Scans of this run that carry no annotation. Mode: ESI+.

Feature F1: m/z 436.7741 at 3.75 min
420.1584 813
418.9975 813
384.1999 779
359.1252 754
335.9532 728
331.1716 669
323.0977 779
305.1623 999
277.1054 686
251.1139 711
244.0924 711
239.1100 957
229.1577 754
228.0560 669
225.0394 754
215.0895 762
213.1241 762
177.1142 754

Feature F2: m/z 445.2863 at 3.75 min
435.2215 586
425.2201 580
399.1169 477
391.1916 999
386.2276 505
371.1613 488
349.1857 448
331.1959 494
329.0458 545
328.1588 500
321.1320 477
273.0690 562
262.1160 534
254.1604 454
237.1268 465
224.0960 551
209.0403 488
207.1534 649

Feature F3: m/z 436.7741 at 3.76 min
420.1443 999
417.1265 330
394.2415 381
373.1970 318
346.1719 377
331.0942 313
322.9633 432
321.2046 343
316.8865 423
313.1042 364
287.0229 356
282.1013 347
278.0048 533
261.0932 555
247.1292 390
241.0340 402
238.1346 313
195.1176 470

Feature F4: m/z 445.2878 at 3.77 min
437.2281 964
425.2261 861
370.1525 723
368.0927 852
355.0299 740
347.1190 973
336.0353 757
326.9855 999
326.2108 706
309.1962 921
286.0009 749
285.1745 749
284.1393 706
272.1274 999
265.1891 792
244.0412 749
239.1412 766
217.0477 792

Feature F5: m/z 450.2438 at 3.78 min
450.2465 999
448.2354 81
447.7372 302
447.2342 90
379.0647 65
360.7130 63
357.2190 62
343.1068 67
341.9442 58
338.1255 56
337.2921 63
303.1055 55
295.0376 59
292.0793 99
277.0965 57
273.0692 56
242.0895 61
208.1707 57

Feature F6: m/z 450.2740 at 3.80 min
448.2662 622
447.6776 934
433.2523 529
420.1713 558
413.9809 637
376.1502 652
376.0863 594
374.1028 579
366.1567 796
364.0538 587
350.8853 529
335.1391 847
326.2092 666
307.1421 558
301.0302 565
229.1522 579
225.1376 999
197.0185 572

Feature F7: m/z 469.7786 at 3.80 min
447.7341 633
412.6670 620
356.9579 614
356.1451 881
345.2622 744
331.1692 894
331.1168 718
305.1642 999
305.0510 660
282.1719 692
263.0787 770
257.9735 783
241.1394 660
227.1203 725
221.1382 862
200.9956 868
174.0992 725
168.1069 627

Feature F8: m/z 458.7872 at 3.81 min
438.1077 595
423.2097 567
414.1826 680
391.1884 730
380.9762 567
358.1222 694
353.2331 730
349.1843 652
337.1174 999
331.1676 567
327.8946 737
311.0093 559
283.1702 808
279.1327 850
267.1015 765
240.1560 602
221.1380 559
199.0960 581

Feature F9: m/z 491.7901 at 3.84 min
481.2570 727
469.7467 606
426.1950 606
417.0645 840
397.2490 613
385.1055 818
326.1263 765
324.1179 666
313.1005 644
305.2776 938
288.1711 598
269.0844 984
243.1161 855
239.1475 780
217.1457 659
207.0736 999
197.0441 742
185.1434 780

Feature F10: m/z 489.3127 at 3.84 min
487.2487 960
469.2423 999
435.2246 947
392.0430 561
372.2339 625
370.6970 625
350.0775 728
348.1093 851
337.0612 774
313.1317 593
305.1750 690
305.1442 554
259.1307 541
252.9139 767
245.0921 528
229.1507 625
219.1252 599
209.1263 760

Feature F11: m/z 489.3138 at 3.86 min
463.2514 511
448.0483 500
396.2390 555
392.2523 818
363.1534 489
358.1845 851
349.1837 577
339.2466 653
331.1748 999
329.1635 505
328.0139 571
327.2060 494
314.0517 818
308.1007 500
305.1612 527
262.1228 505
219.1215 746
202.1256 675

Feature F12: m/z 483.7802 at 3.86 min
441.1994 368
439.0671 317
419.1821 347
409.1462 287
393.2126 247
364.1228 359
348.0877 338
337.1137 293
326.2031 999
326.0063 278
278.1575 272
245.0705 386
239.1426 299
230.1662 253
222.1395 263
219.1332 260
195.0979 320
177.1137 299

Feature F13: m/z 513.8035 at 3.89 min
512.0406 653
479.2408 593
419.2287 661
406.1431 616
372.1997 661
368.0638 631
362.0497 728
279.1684 684
278.9663 803
251.0814 653
243.0456 631
239.1585 661
213.1570 684
205.0646 639
193.0966 631
188.1053 999
183.0902 841
180.1110 668

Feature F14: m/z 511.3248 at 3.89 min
461.0752 429
451.5020 836
446.1973 646
429.9431 429
392.0218 999
390.2088 456
386.4764 510
381.1693 521
377.6776 662
358.2503 619
349.1777 461
306.0826 646
300.1023 527
256.1187 440
230.0485 423
216.1119 576
209.1397 440
177.1167 912

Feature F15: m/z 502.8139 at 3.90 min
483.0857 646
482.1661 646
472.2624 654
470.1629 720
433.7103 654
419.2173 771
419.1639 676
374.1101 786
354.9673 683
351.2446 646
332.9323 705
307.0784 742
295.0329 999
251.1605 624
233.0529 661
223.0931 764
190.1192 933
175.0932 691

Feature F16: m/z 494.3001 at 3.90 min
491.2685 868
486.7521 712
477.2958 906
457.0915 952
429.0505 589
421.0179 666
391.1967 658
385.1921 705
380.0342 883
327.1122 627
309.0877 565
279.1581 681
265.1392 859
239.1480 627
237.1451 666
231.0667 712
223.1307 751
213.1083 999

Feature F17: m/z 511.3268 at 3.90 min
491.7687 999
482.2698 428
425.0716 437
401.2118 558
378.1603 513
375.7312 500
366.0306 495
348.1279 432
339.9721 414
328.0519 423
308.0449 414
252.1319 446
243.1166 477
237.1239 414
222.0898 437
221.1330 999
200.1274 405
199.1184 405

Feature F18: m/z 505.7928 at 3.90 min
504.2726 675
463.2498 737
457.2286 575
447.1883 553
438.2381 536
419.2187 647
404.9605 569
402.0725 614
391.1949 826
386.4716 536
365.1604 603
337.1079 999
247.1206 553
243.1247 592
240.1462 709
235.1123 564
221.1340 893
180.9795 614

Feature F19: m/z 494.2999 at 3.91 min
492.2653 999
491.2647 554
456.0571 326
445.1579 326
426.7285 411
417.1938 335
410.1249 449
406.1564 347
328.0615 419
322.1211 318
306.9398 381
279.1606 381
267.1521 322
265.1605 313
244.0790 322
228.1034 440
221.1178 343
188.1008 406

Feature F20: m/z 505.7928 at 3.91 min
504.2798 831
504.2080 873
479.2311 814
410.4605 999
386.4768 730
384.9224 756
360.1876 806
347.1666 764
342.2327 680
324.1694 789
310.0631 899
284.1792 848
272.1407 882
271.1514 798
255.0894 840
229.1586 873
221.1384 806
205.0178 689

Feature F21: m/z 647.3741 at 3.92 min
581.0145 126
555.2025 172
518.0436 139
456.0012 120
442.7362 123
419.2422 228
378.1534 123
367.1786 144
353.2166 126
327.2137 189
326.2065 999
294.9160 119
280.2050 137
262.1180 178
229.1517 312
218.0957 127
186.1405 131
177.0555 150

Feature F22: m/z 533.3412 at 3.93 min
504.1407 661
480.4868 473
443.0718 410
424.1658 463
419.2255 565
368.9760 917
347.1705 439
346.1252 415
345.2160 521
333.1707 502
331.0995 381
321.0883 531
309.1890 999
305.1559 444
245.0380 391
243.1295 400
210.1237 497
177.1127 825

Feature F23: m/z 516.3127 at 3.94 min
513.7727 927
513.2938 999
496.1194 472
442.4767 577
425.4800 599
409.0685 622
409.0381 466
377.0422 549
312.9828 616
283.1768 583
272.0736 494
250.0271 466
242.0528 472
239.1495 477
237.1123 788
227.1049 444
195.9277 627
187.0329 444

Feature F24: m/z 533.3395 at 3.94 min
479.2413 259
470.5373 205
458.7021 205
444.9437 232
433.4776 217
432.1348 238
425.2110 236
398.9741 196
393.6687 188
390.0050 211
375.2071 198
355.0221 194
326.2165 232
309.1866 348
248.1071 188
235.1167 198
221.1371 518
177.1142 999

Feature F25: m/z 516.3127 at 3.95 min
514.3425 521
514.2637 878
513.2638 709
457.6800 702
457.1226 642
453.2003 551
425.7088 999
419.9685 569
393.2063 478
387.1945 521
372.6530 648
368.1824 491
367.9778 496
336.2520 545
321.0332 569
307.1369 569
289.0103 987
227.1422 515

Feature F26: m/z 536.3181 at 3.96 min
524.3115 144
513.2722 126
437.1745 136
358.6789 134
352.1409 130
328.0425 153
326.2075 999
314.1357 141
296.1511 129
279.1098 136
230.1580 214
229.1504 126
226.0912 133
221.1375 374
213.1222 136
188.1093 181
183.1135 141
177.1107 211

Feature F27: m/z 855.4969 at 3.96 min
853.4738 39
593.3702 64
497.3185 110
496.3119 318
468.3246 60
459.2595 79
398.2516 60
397.2431 387
395.2657 51
379.2368 42
361.1927 145
360.1909 999
298.1736 96
296.1966 35
268.2072 34
263.1379 92
199.1089 80
197.1225 34

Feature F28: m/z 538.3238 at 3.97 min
536.2944 179
535.7859 386
535.2875 306
400.1396 156
395.4666 161
391.1862 205
375.1945 148
338.1191 184
329.9677 202
326.2043 999
309.1210 159
302.1293 164
297.1514 182
282.1297 177
235.1109 156
229.1529 472
221.1427 171
202.0694 146

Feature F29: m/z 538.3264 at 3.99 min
535.7786 729
535.2933 488
513.2789 581
510.2500 247
504.1393 287
483.2102 261
351.2538 299
326.2039 999
312.1413 287
308.1727 340
304.1457 444
281.1431 282
235.1352 285
230.1619 308
230.1146 363
229.1556 770
221.1352 380
177.1124 290

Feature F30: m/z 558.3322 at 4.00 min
555.2560 833
481.2539 740
479.2398 740
455.1385 635
446.6982 508
445.1512 629
393.2118 905
372.1764 590
368.6664 530
361.1272 717
348.0209 497
331.1729 590
298.1431 530
285.1467 547
283.2030 568
243.1266 607
217.0746 574
177.1099 999

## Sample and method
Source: Trachymyrmex septentrionalis fungus garden
Instrument: maXis
Material: fungus garden
Extract: dichloromethane/methanol
Method: C18 reversed phase, ESI, maXis Q-TOF
Study: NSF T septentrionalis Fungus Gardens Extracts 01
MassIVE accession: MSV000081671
